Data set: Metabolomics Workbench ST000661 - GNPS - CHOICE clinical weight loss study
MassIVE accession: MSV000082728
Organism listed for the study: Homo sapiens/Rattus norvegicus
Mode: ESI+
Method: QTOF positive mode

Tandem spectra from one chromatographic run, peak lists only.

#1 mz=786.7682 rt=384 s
    125.0003 (4)
    184.0738 (100)
    185.0765 (39)
    186.0778 (16)
    784.0967 (9)

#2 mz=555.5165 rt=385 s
    257.2107 (15)
    258.2146 (12)
    337.2745 (11)
    338.2766 (21)
    520.4434 (100)
    537.5028 (5)
    538.4529 (4)

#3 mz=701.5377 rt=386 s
    147.1184 (2)
    184.0722 (3)
    277.2170 (3)
    407.3139 (11)
    421.2956 (6)
    539.4402 (4)
    601.4533 (4)
    605.5664 (2)
    613.4724 (19)
    613.5120 (2)
    666.5420 (6)
    683.5078 (7)
    683.5316 (16)
    701.5334 (100)

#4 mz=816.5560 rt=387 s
    184.0735 (14)
    389.3062 (2)
    573.5076 (1)
    629.5477 (3)
    630.5499 (4)
    631.5601 (32)
    675.5329 (38)
    756.5558 (1)
    758.5735 (4)
    798.6058 (1)
    799.6076 (2)
    816.5630 (100)

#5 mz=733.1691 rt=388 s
    86.0984 (2)
    125.0008 (5)
    184.0735 (100)
    185.0757 (18)
    714.6019 (3)
    730.2902 (2)

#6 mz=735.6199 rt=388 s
    86.0987 (4)
    125.0005 (10)
    184.0738 (100)
    184.8564 (8)
    184.9671 (4)
    185.0758 (40)
    479.3327 (2)
    496.3394 (3)
    497.3434 (4)
    733.2435 (13)

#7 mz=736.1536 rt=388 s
    86.0985 (3)
    125.0005 (6)
    184.0738 (100)
    185.0762 (18)
    733.2434 (2)

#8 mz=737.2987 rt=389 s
    86.0981 (2)
    125.0008 (7)
    184.0733 (100)
    185.0763 (31)
    186.0773 (18)
    734.2337 (2)

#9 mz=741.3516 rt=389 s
    125.0027 (5)
    184.0723 (9)
    314.2890 (10)
    331.2888 (10)
    599.4975 (33)
    599.5237 (3)
    600.5017 (100)
    600.5379 (7)
    601.5188 (58)

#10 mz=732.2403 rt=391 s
    124.9993 (5)
    184.0736 (100)
    185.0768 (2)
    713.5934 (3)

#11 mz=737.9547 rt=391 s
    86.0978 (3)
    125.0000 (4)
    184.0734 (100)
    185.0768 (43)
    186.0779 (30)
    187.0799 (4)
    735.2490 (3)

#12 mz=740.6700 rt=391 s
    184.0734 (5)
    185.0769 (2)
    282.2809 (3)
    313.2727 (8)
    361.2783 (4)
    551.5037 (6)
    589.4890 (3)
    597.6086 (3)
    599.5046 (100)
    681.4971 (3)

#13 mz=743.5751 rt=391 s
    184.0735 (5)
    601.5187 (10)
    602.5229 (100)

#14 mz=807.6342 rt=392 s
    184.0734 (31)
    185.0703 (3)
    337.2905 (2)
    339.2908 (2)
    489.3565 (4)
    602.5197 (33)
    624.4949 (2)
    748.4959 (5)
    754.5965 (3)
    772.6107 (3)
    772.6262 (8)
    789.5991 (17)
    805.0698 (3)
    807.6270 (100)

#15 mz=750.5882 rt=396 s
    337.2703 (13)
    339.2866 (9)
    362.2448 (9)
    363.2916 (15)
    364.2571 (11)
    385.2733 (11)
    387.2865 (25)
    389.3042 (19)
    451.3051 (51)
    453.3214 (39)
    601.5156 (100)
    609.5222 (80)
    715.5367 (10)
    733.5590 (14)

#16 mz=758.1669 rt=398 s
    86.0965 (2)
    125.0007 (5)
    184.0734 (100)
    739.6117 (4)
    755.2302 (5)

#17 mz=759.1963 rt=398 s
    86.0976 (2)
    124.9995 (7)
    184.0733 (100)
    185.0763 (7)

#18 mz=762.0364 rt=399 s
    86.0982 (3)
    125.0004 (5)
    184.0740 (100)
    185.0765 (20)
    759.1733 (5)

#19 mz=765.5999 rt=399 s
    184.0744 (12)
    185.0761 (6)
    186.0802 (8)
    187.0784 (3)
    188.0824 (1)
    253.2745 (1)
    492.3420 (2)
    579.5496 (6)
    580.5395 (18)
    624.5134 (1)
    730.5580 (2)
    747.6127 (1)
    765.6053 (100)

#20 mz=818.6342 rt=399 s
    184.0733 (34)
    633.5714 (3)
    677.5502 (18)
    760.5833 (100)
    810.6061 (3)

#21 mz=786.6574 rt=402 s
    86.0985 (3)
    125.0002 (8)
    184.0738 (100)
    184.8554 (3)
    504.3434 (3)
    522.3539 (4)
    784.1075 (14)

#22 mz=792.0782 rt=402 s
    125.0003 (15)
    166.0620 (4)
    184.0745 (99)
    185.0845 (4)
    186.8000 (4)
    504.3324 (5)
    522.3498 (9)
    603.5290 (9)
    605.5502 (13)
    606.5541 (100)
    607.5656 (5)
    651.5353 (47)
    773.6217 (7)
    786.6011 (84)

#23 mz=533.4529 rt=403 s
    57.0799 (2)
    67.0606 (1)
    95.0887 (4)
    123.1184 (2)
    197.2163 (1)
    257.2038 (4)
    285.2384 (1)
    286.2466 (2)
    313.2763 (1)
    314.2895 (2)
    496.4385 (3)
    498.4528 (15)
    515.5347 (4)
    533.4565 (100)

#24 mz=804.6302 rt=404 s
    184.0753 (6)
    259.2054 (5)
    277.2162 (17)
    491.3702 (4)
    493.3893 (20)
    505.3531 (37)
    599.5067 (6)
    605.5493 (9)
    615.5009 (38)
    619.5837 (4)
    769.5924 (4)
    786.6232 (6)
    787.6080 (75)
    804.6213 (100)

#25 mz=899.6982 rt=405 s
    293.2064 (6)
    589.4910 (4)
    589.5126 (5)
    602.5283 (4)
    605.4771 (20)
    625.4565 (6)
    643.4548 (11)
    775.5697 (4)
    775.5883 (3)
    783.6123 (6)
    786.5988 (5)
    812.5625 (4)
    881.6877 (26)
    899.6894 (100)

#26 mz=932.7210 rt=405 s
    277.2112 (2)
    293.2112 (18)
    505.3698 (3)
    587.4823 (2)
    601.4658 (3)
    605.4769 (43)
    641.4374 (5)
    659.4473 (30)
    879.6514 (3)
    881.6750 (4)
    897.6843 (27)
    915.6451 (5)
    915.6878 (9)
    932.7176 (100)

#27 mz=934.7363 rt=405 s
    293.2117 (13)
    587.4568 (5)
    589.4822 (12)
    605.4728 (21)
    607.4860 (5)
    643.4526 (18)
    660.4564 (5)
    661.4612 (5)
    775.5704 (10)
    865.6839 (8)
    881.6896 (19)
    899.6942 (29)
    899.7389 (5)
    934.7287 (100)

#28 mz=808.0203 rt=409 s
    184.0716 (73)
    185.0760 (10)
    265.2539 (10)
    474.3067 (10)
    527.3695 (16)
    577.5135 (100)
    625.5193 (12)
    625.5476 (12)
    749.5899 (20)
    786.5985 (77)
    787.5955 (42)
    787.6429 (10)
    789.5820 (7)
    789.6296 (24)

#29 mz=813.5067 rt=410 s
    124.9986 (3)
    184.0723 (100)
    185.0752 (26)
    186.0759 (15)
    628.5353 (5)
    811.0275 (4)

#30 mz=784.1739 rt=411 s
    184.0731 (100)
    185.0743 (5)
    292.2972 (2)
    339.2849 (5)
    363.2851 (5)
    363.3058 (10)
    781.1282 (11)

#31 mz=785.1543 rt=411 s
    125.0039 (7)
    184.0732 (100)
    457.2144 (6)
    458.2035 (3)
    502.3368 (3)
    603.5336 (6)
    604.5391 (11)
    782.0964 (4)

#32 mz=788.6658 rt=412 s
    124.9993 (5)
    184.0726 (100)
    185.0751 (44)
    186.0766 (19)
    337.2737 (2)
    491.3351 (4)
    599.5021 (10)
    603.5333 (5)
    786.1033 (12)

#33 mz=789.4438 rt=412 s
    124.9994 (4)
    184.0722 (100)
    185.0753 (40)
    186.0764 (23)
    187.0786 (3)
    491.3340 (2)
    492.3400 (3)
    599.4984 (5)
    600.5018 (10)
    604.5364 (7)
    787.1038 (5)
    787.1362 (3)

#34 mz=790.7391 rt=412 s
    184.0721 (13)
    185.0747 (6)
    186.0767 (6)
    601.5099 (4)
    605.5486 (100)
    649.5139 (3)

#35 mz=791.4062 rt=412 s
    184.0720 (4)
    186.0780 (3)
    605.5490 (23)
    606.5529 (100)
    650.5036 (3)
    650.5259 (4)
    748.5054 (4)

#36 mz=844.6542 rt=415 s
    184.0736 (17)
    529.3825 (6)
    564.4116 (3)
    575.4949 (2)
    599.5131 (4)
    653.5461 (6)
    659.5947 (3)
    703.5668 (12)
    784.5814 (3)
    786.5986 (93)
    809.6334 (4)
    826.6509 (19)
    844.6420 (100)

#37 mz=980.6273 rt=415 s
    184.0726 (11)
    561.3622 (2)
    786.6000 (100)
    895.7231 (3)
    911.7197 (3)
    962.7715 (4)
    980.6266 (20)

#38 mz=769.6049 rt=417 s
    341.3058 (11)
    342.3094 (10)
    626.5485 (2)
    627.5351 (16)
    628.5383 (100)
    629.6019 (3)

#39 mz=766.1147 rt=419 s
    119.0921 (17)
    184.0704 (14)
    361.2776 (100)
    378.2745 (10)
    387.2846 (83)
    387.3061 (61)
    388.2838 (21)
    388.3047 (31)
    404.2899 (32)
    469.3435 (46)
    575.5014 (51)
    576.5012 (38)
    627.5294 (40)
    747.6118 (29)

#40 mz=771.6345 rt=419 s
    184.0732 (16)
    342.3079 (3)
    628.5366 (13)
    629.5427 (15)
    630.5484 (100)

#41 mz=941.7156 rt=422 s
    184.0728 (3)
    293.2113 (2)
    629.4745 (2)
    631.4947 (6)
    644.4599 (2)
    659.4506 (6)
    746.6076 (3)
    747.6075 (23)
    853.6194 (4)
    888.6592 (2)
    906.6866 (4)
    923.6950 (24)
    924.7039 (4)
    941.7080 (100)

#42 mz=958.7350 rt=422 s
    293.2109 (8)
    489.3572 (3)
    595.4711 (3)
    611.4647 (4)
    613.4792 (5)
    627.4602 (4)
    629.4766 (4)
    631.4912 (16)
    659.4493 (12)
    873.6931 (7)
    889.6917 (10)
    923.6977 (12)
    940.7213 (4)
    958.7310 (100)

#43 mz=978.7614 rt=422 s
    493.3873 (7)
    611.4642 (5)
    615.4968 (13)
    627.4606 (5)
    769.5953 (6)
    779.6174 (6)
    785.5898 (5)
    793.6335 (4)
    809.6269 (6)
    875.7121 (6)
    893.7220 (18)
    909.7148 (7)
    960.7488 (17)
    978.7589 (100)

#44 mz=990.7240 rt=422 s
    321.1687 (2)
    573.4846 (4)
    599.5015 (12)
    641.4431 (4)
    657.4327 (19)
    675.4423 (2)
    796.6127 (4)
    903.6728 (3)
    919.6572 (2)
    921.6738 (2)
    937.6725 (22)
    955.6870 (3)
    972.7142 (2)
    990.7225 (100)

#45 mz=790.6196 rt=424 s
    184.0743 (11)
    575.5026 (4)
    601.5187 (17)
    605.5488 (100)
    649.5106 (2)
    755.5775 (3)
    762.6106 (3)
    772.6059 (18)
    790.6143 (69)

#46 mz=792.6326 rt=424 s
    477.3566 (6)
    501.3582 (7)
    512.4028 (3)
    547.3991 (4)
    547.4700 (3)
    575.5018 (10)
    603.5302 (3)
    606.5531 (4)
    607.5543 (19)
    651.5317 (8)
    757.5970 (12)
    774.6204 (47)
    775.5933 (3)
    792.6226 (100)

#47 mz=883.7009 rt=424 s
    184.0752 (3)
    277.2133 (2)
    399.3259 (2)
    575.5032 (2)
    576.5026 (3)
    589.4817 (10)
    627.4634 (10)
    711.5939 (1)
    769.5916 (1)
    812.6205 (2)
    823.6031 (2)
    825.6216 (2)
    865.6904 (13)
    883.6980 (100)

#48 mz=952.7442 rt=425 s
    467.3734 (11)
    573.4882 (3)
    589.4824 (10)
    611.4675 (4)
    627.4613 (5)
    753.6013 (6)
    759.5733 (3)
    767.6176 (4)
    794.6172 (3)
    849.6964 (4)
    867.7075 (11)
    883.7023 (6)
    934.7339 (11)
    952.7446 (100)

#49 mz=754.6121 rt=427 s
    264.2691 (2)
    361.2754 (2)
    362.2771 (4)
    363.2814 (2)
    364.2592 (6)
    365.2644 (9)
    366.2672 (4)
    389.3045 (13)
    390.3081 (21)
    391.3113 (17)
    574.5549 (3)
    613.5542 (100)
    736.5530 (2)

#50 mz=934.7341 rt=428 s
    505.3900 (6)
    529.3893 (5)
    545.3834 (5)
    571.4719 (7)
    587.4654 (9)
    589.4841 (6)
    627.4643 (4)
    765.6021 (8)
    781.5988 (4)
    849.6982 (12)
    865.6931 (14)
    883.7051 (4)
    916.7217 (4)
    934.7347 (100)

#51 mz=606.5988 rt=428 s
    81.0724 (14)
    95.0857 (13)
    233.1848 (13)
    245.2271 (9)
    259.2038 (21)
    285.2453 (12)
    293.2192 (33)
    339.2634 (10)
    339.2883 (100)
    571.4724 (39)
    588.3922 (13)
    588.4589 (18)
    589.4805 (40)
    606.5914 (44)

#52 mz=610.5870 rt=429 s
    311.2578 (15)
    312.2614 (27)
    313.2638 (18)
    337.2746 (14)
    338.2771 (30)
    339.2799 (24)
    573.4891 (3)
    574.4921 (3)
    575.4933 (100)
    593.5029 (23)

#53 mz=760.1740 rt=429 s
    86.0983 (3)
    125.0004 (4)
    184.0730 (100)
    339.2906 (2)
    364.2670 (3)
    618.5585 (4)
    757.2351 (4)

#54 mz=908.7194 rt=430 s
    261.2215 (4)
    439.3418 (19)
    489.3565 (6)
    505.3534 (6)
    545.4564 (11)
    561.4512 (11)
    611.4636 (8)
    739.5860 (8)
    821.6670 (6)
    823.6813 (16)
    839.6749 (18)
    872.6960 (5)
    890.7041 (4)
    908.7174 (100)

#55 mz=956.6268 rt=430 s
    184.0734 (11)
    599.5026 (3)
    762.6000 (100)
    938.6989 (3)
    956.6357 (19)

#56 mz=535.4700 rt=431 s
    67.0597 (1)
    83.0880 (1)
    123.1158 (1)
    135.1180 (2)
    252.2664 (2)
    253.2678 (4)
    264.2673 (14)
    265.2714 (16)
    282.2778 (4)
    283.2824 (2)
    505.5135 (1)
    517.3581 (3)
    517.5089 (1)
    535.4720 (100)

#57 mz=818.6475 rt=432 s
    184.0741 (67)
    501.3534 (17)
    503.3747 (16)
    521.3753 (21)
    573.4838 (13)
    575.5056 (37)
    601.5197 (27)
    633.5830 (72)
    758.4990 (23)
    759.5252 (27)
    760.6073 (11)
    783.6072 (39)
    800.6344 (100)
    801.6146 (24)

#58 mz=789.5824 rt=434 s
    86.0982 (2)
    125.0000 (5)
    184.0735 (100)
    185.0759 (28)
    787.1165 (10)

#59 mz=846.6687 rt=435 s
    184.0733 (19)
    548.4055 (3)
    549.3923 (5)
    573.3824 (4)
    575.5012 (12)
    599.5007 (5)
    601.5145 (6)
    661.6024 (3)
    705.5767 (3)
    788.6155 (100)
    811.6196 (2)
    828.6047 (2)
    828.6661 (13)
    829.6202 (3)

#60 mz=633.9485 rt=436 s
    261.2208 (5)
    263.2366 (4)
    335.2585 (5)
    337.2741 (71)
    339.2883 (10)
    505.3895 (5)
    543.4649 (2)
    599.5018 (100)
    600.5121 (4)
    617.5143 (73)
    618.5062 (3)

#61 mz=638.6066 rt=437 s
    262.2225 (3)
    265.2434 (3)
    283.2612 (19)
    311.2943 (21)
    337.2706 (10)
    338.2790 (36)
    339.2796 (56)
    340.2836 (47)
    341.2868 (18)
    601.5110 (9)
    603.5148 (76)
    620.5082 (4)
    621.5285 (86)
    638.6041 (100)

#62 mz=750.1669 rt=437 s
    184.0770 (6)
    327.2932 (5)
    361.2718 (6)
    451.3141 (4)
    507.3961 (3)
    575.5046 (12)
    577.6893 (7)
    579.5334 (100)
    608.5585 (20)
    608.5836 (5)

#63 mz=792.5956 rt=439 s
    463.3776 (27)
    477.3557 (36)
    495.3671 (59)
    501.3578 (23)
    519.3674 (100)
    575.5037 (96)
    603.5267 (11)
    607.5570 (15)
    613.4852 (27)
    739.5899 (14)
    741.6003 (29)
    757.5956 (53)
    774.6240 (16)
    775.6132 (13)

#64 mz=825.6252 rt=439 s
    277.2145 (2)
    453.3370 (1)
    471.3449 (2)
    491.3720 (1)
    527.3724 (4)
    529.3895 (2)
    531.4041 (4)
    543.3675 (1)
    545.3815 (15)
    613.4808 (4)
    779.6183 (2)
    789.6022 (3)
    807.6136 (29)
    825.6254 (100)

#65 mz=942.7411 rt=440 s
    491.3701 (5)
    613.4821 (6)
    615.4973 (2)
    627.4628 (2)
    645.4730 (3)
    784.6084 (17)
    824.6386 (9)
    891.7058 (3)
    906.7164 (8)
    907.6979 (7)
    908.7313 (6)
    924.7285 (39)
    925.7125 (4)
    942.7366 (100)

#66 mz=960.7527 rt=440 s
    489.3569 (26)
    491.3725 (59)
    505.3527 (19)
    529.3882 (17)
    597.4870 (37)
    611.4669 (25)
    613.4816 (46)
    769.5972 (19)
    791.6174 (30)
    873.6957 (22)
    875.7106 (56)
    891.7059 (73)
    924.7280 (19)
    960.7482 (100)

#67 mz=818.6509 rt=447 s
    489.3918 (11)
    491.4090 (7)
    503.3716 (8)
    519.3666 (12)
    521.3843 (13)
    601.5167 (11)
    613.4816 (8)
    629.4745 (12)
    633.5806 (27)
    765.6026 (6)
    767.6157 (14)
    783.6130 (16)
    800.6354 (9)
    818.6446 (100)

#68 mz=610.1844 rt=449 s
    147.0655 (4)
    221.0840 (15)
    266.9983 (17)
    281.0502 (18)
    311.2593 (3)
    326.9644 (3)
    339.2902 (4)
    355.0701 (79)
    400.9842 (11)
    415.0364 (7)
    489.0553 (3)
    575.5043 (6)
    577.1269 (3)
    610.1836 (100)

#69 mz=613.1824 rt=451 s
    268.9962 (5)
    313.2765 (10)
    314.2776 (16)
    315.2797 (10)
    337.2730 (6)
    338.2761 (13)
    339.2799 (13)
    355.0705 (6)
    356.0714 (13)
    357.0698 (17)
    358.0681 (18)
    577.5099 (46)
    578.5105 (5)
    613.1830 (100)

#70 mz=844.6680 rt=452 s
    495.4418 (2)
    529.3876 (1)
    545.3843 (2)
    547.3986 (2)
    601.5134 (2)
    615.5067 (1)
    659.5966 (24)
    782.6354 (2)
    784.5996 (1)
    798.6569 (1)
    809.6258 (4)
    826.6570 (14)
    827.6339 (5)
    844.6646 (100)

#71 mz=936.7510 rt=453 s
    467.3720 (69)
    489.3564 (28)
    505.3523 (25)
    507.4027 (34)
    529.3874 (28)
    545.3824 (31)
    573.4858 (56)
    589.4808 (53)
    611.4661 (35)
    767.6177 (51)
    849.6959 (28)
    851.7108 (77)
    867.7056 (79)
    936.7483 (100)

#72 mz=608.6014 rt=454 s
    311.2656 (10)
    313.2759 (16)
    337.2700 (9)
    384.1450 (14)
    439.2051 (9)
    440.2077 (53)
    495.2690 (18)
    496.2701 (100)
    551.3237 (15)
    552.3359 (78)
    573.4938 (18)
    575.5071 (12)
    590.4901 (12)
    591.5024 (18)

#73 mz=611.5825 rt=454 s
    239.2373 (4)
    245.2269 (4)
    246.2301 (4)
    263.2376 (11)
    264.2410 (10)
    312.2638 (4)
    313.2745 (97)
    314.2781 (91)
    337.2744 (80)
    338.2782 (87)
    575.5041 (6)
    576.5068 (100)
    577.5278 (5)
    594.5176 (15)

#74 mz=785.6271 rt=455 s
    184.0739 (4)
    277.2157 (1)
    437.3417 (1)
    455.3532 (2)
    473.3609 (2)
    491.3716 (1)
    503.3738 (3)
    505.3559 (2)
    511.3831 (2)
    529.3880 (14)
    547.4006 (1)
    613.4850 (2)
    767.6199 (23)
    785.6264 (100)

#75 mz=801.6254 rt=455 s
    184.0738 (95)
    185.0764 (24)
    186.0777 (8)
    277.2156 (8)
    453.3370 (7)
    467.3721 (6)
    471.3470 (7)
    507.4046 (16)
    527.3734 (20)
    545.3837 (89)
    589.4822 (13)
    765.6026 (11)
    783.6143 (100)
    799.1057 (6)

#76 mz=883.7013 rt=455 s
    277.2180 (1)
    399.3256 (5)
    467.3726 (3)
    589.4833 (5)
    609.4512 (2)
    627.4619 (11)
    645.4739 (1)
    711.5953 (2)
    767.6210 (1)
    769.6008 (1)
    783.6171 (2)
    847.6806 (1)
    865.6909 (15)
    883.7023 (100)

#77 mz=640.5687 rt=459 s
    265.2443 (3)
    337.2724 (3)
    338.2781 (14)
    339.2827 (26)
    340.2881 (38)
    341.2928 (32)
    342.2993 (26)
    343.3005 (8)
    603.5275 (7)
    604.5273 (7)
    605.5326 (100)
    622.5956 (5)
    623.5394 (19)
    640.5685 (70)

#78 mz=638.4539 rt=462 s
    337.2740 (12)
    338.2775 (21)
    339.2852 (25)
    340.2933 (24)
    341.2957 (17)
    601.5195 (3)
    602.5229 (9)
    603.5261 (100)
    621.5369 (18)

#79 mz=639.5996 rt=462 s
    337.2732 (5)
    338.2778 (13)
    339.2834 (20)
    340.2904 (21)
    341.2957 (19)
    342.2980 (9)
    602.5208 (5)
    603.5262 (6)
    604.5292 (100)
    621.6016 (3)
    622.5388 (17)

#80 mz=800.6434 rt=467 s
    184.0736 (11)
    467.3391 (1)
    501.3635 (3)
    503.3733 (33)
    505.3873 (2)
    518.3865 (2)
    551.5039 (5)
    599.5037 (6)
    601.5168 (2)
    765.6030 (4)
    782.6036 (1)
    782.6343 (2)
    783.6134 (16)
    800.6490 (100)

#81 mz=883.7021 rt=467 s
    277.2171 (8)
    351.2523 (1)
    524.4722 (1)
    575.5039 (3)
    589.4825 (26)
    603.4579 (2)
    609.4507 (1)
    627.4625 (23)
    759.5763 (1)
    783.6114 (1)
    823.6238 (1)
    865.6929 (8)
    880.8877 (1)
    883.7015 (100)

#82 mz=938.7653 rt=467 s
    313.2747 (7)
    467.3741 (28)
    491.3740 (8)
    507.3723 (8)
    575.5043 (20)
    589.4832 (11)
    591.4982 (11)
    597.4883 (7)
    613.4833 (12)
    851.7148 (7)
    853.7298 (33)
    869.7238 (16)
    920.7558 (12)
    938.7656 (100)

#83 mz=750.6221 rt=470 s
    451.3431 (20)
    453.3563 (15)
    477.3224 (4)
    477.3574 (18)
    479.3718 (11)
    491.3696 (10)
    505.3872 (17)
    549.4847 (9)
    561.4824 (11)
    575.5028 (15)
    603.5280 (4)
    609.5724 (3)
    733.5948 (9)
    750.6199 (100)

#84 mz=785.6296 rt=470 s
    264.2683 (8)
    265.2716 (5)
    277.2161 (2)
    491.4073 (7)
    503.3719 (3)
    505.3862 (6)
    529.3862 (2)
    587.5935 (5)
    604.5992 (3)
    605.6057 (18)
    613.4814 (15)
    623.6116 (2)
    767.6548 (50)
    785.6296 (100)

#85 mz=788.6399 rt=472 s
    184.0735 (19)
    185.0770 (2)
    489.3593 (3)
    491.3731 (21)
    493.3889 (3)
    494.3938 (1)
    505.3534 (2)
    506.3584 (2)
    599.5022 (9)
    603.5341 (6)
    616.5015 (2)
    753.5973 (1)
    771.6133 (6)
    788.6343 (100)

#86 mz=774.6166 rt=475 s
    184.0735 (5)
    337.2745 (2)
    475.3358 (2)
    477.3572 (9)
    501.3557 (19)
    575.5037 (6)
    599.5051 (2)
    601.5229 (2)
    633.5799 (71)
    756.6206 (3)
    757.5937 (15)
    774.6175 (100)

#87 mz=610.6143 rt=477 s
    245.2267 (2)
    263.2399 (3)
    264.2694 (9)
    313.2737 (53)
    337.2737 (51)
    339.2923 (4)
    340.2974 (2)
    573.6972 (3)
    575.5022 (100)
    577.5233 (3)
    593.5150 (4)
    610.6099 (3)

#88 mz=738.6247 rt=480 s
    437.3265 (3)
    438.3266 (5)
    439.3042 (8)
    439.3389 (23)
    465.3237 (10)
    465.3552 (24)
    467.3737 (13)
    493.3869 (23)
    549.4864 (23)
    577.5168 (37)
    605.5380 (10)
    703.5776 (2)
    721.5919 (2)
    738.6178 (100)

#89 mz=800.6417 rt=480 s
    184.0718 (5)
    501.3555 (10)
    503.3711 (10)
    527.3690 (2)
    543.3745 (2)
    544.3743 (3)
    551.5044 (2)
    575.5017 (2)
    601.5175 (5)
    659.5956 (62)
    765.6175 (1)
    782.6385 (3)
    783.6120 (14)
    800.6345 (100)

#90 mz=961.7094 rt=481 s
    575.5002 (28)
    576.5026 (63)
    600.5031 (12)
    601.5148 (58)
    602.5192 (100)
    627.4587 (14)
    628.4631 (27)
    629.4733 (14)
    630.4777 (26)
    838.6953 (15)
    850.6957 (22)
    892.7052 (75)
    910.7164 (45)
    926.7145 (12)

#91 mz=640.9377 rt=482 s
    266.2552 (3)
    339.2894 (41)
    340.2931 (77)
    341.2962 (55)
    603.5330 (3)
    604.5377 (3)
    605.5403 (100)
    623.5510 (12)
